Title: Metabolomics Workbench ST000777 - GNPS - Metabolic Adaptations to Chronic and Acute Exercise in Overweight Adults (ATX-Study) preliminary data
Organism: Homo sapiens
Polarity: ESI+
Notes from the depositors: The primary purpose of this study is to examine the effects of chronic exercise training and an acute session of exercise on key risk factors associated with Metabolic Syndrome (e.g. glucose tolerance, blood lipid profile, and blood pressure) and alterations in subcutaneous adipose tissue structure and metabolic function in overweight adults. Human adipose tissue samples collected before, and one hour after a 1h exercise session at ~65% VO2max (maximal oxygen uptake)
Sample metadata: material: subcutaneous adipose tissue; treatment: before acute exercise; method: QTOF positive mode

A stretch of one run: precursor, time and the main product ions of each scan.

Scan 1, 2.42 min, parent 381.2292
|m/z|intensité|
|---|---|
|260.9519|130|
|321.2100|1000|
|381.2293|149|

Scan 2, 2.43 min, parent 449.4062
|m/z|intensité|
|---|---|
|59.0617|153|
|123.1165|35|
|329.2140|57|
|345.2280|19|
|376.3328|54|
|389.2333|62|
|389.2570|41|
|449.4086|1000|

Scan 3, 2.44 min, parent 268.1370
|m/z|intensité|
|---|---|
|73.0296|291|
|89.0605|216|
|152.1056|235|
|167.1566|148|
|195.1220|480|
|223.1183|313|
|268.1393|1000|

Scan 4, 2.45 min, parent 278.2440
|m/z|intensité|
|---|---|
|98.9760|802|
|104.9922|92|
|105.0002|31|
|158.0135|1000|
|194.0555|41|
|218.0674|308|
|278.2457|596|

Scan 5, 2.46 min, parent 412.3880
|m/z|intensité|
|---|---|
|88.1118|70|
|100.1146|242|
|376.3210|1000|

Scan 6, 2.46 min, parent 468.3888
|m/z|intensité|
|---|---|
|88.1148|17|
|133.0872|217|
|177.1135|48|
|283.1678|211|
|283.1820|302|
|451.3671|152|
|468.3856|1000|

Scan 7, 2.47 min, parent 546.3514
|m/z|intensité|
|---|---|
|366.1452|144|
|486.2304|527|
|487.2689|111|
|487.2891|56|
|546.3474|1000|

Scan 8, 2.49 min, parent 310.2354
|m/z|intensité|
|---|---|
|57.0748|76|
|88.1157|189|
|117.0162|127|
|163.0761|43|
|265.1730|55|
|293.1219|172|
|293.1797|402|
|293.1981|115|
|310.2386|1000|

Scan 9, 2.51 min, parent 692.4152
|m/z|intensité|
|---|---|
|119.0870|100|
|184.0820|28|
|407.2282|41|
|545.2521|71|
|563.2682|144|
|632.1622|344|
|675.3488|105|
|675.3836|1000|
|675.4453|79|
|692.4089|620|

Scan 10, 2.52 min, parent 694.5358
|m/z|intensité|
|---|---|
|579.5359|1000|
|579.5762|62|
|677.3855|335|
|694.5333|90|

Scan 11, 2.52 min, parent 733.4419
|m/z|intensité|
|---|---|
|59.0626|23|
|615.1642|248|
|616.1886|50|
|733.4335|1000|

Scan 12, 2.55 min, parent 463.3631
|m/z|intensité|
|---|---|
|88.1120|106|
|238.9039|88|
|341.0081|123|
|342.9636|48|
|343.0218|84|
|403.2134|354|
|427.3554|304|
|445.3814|41|
|446.1232|161|
|463.3630|1000|
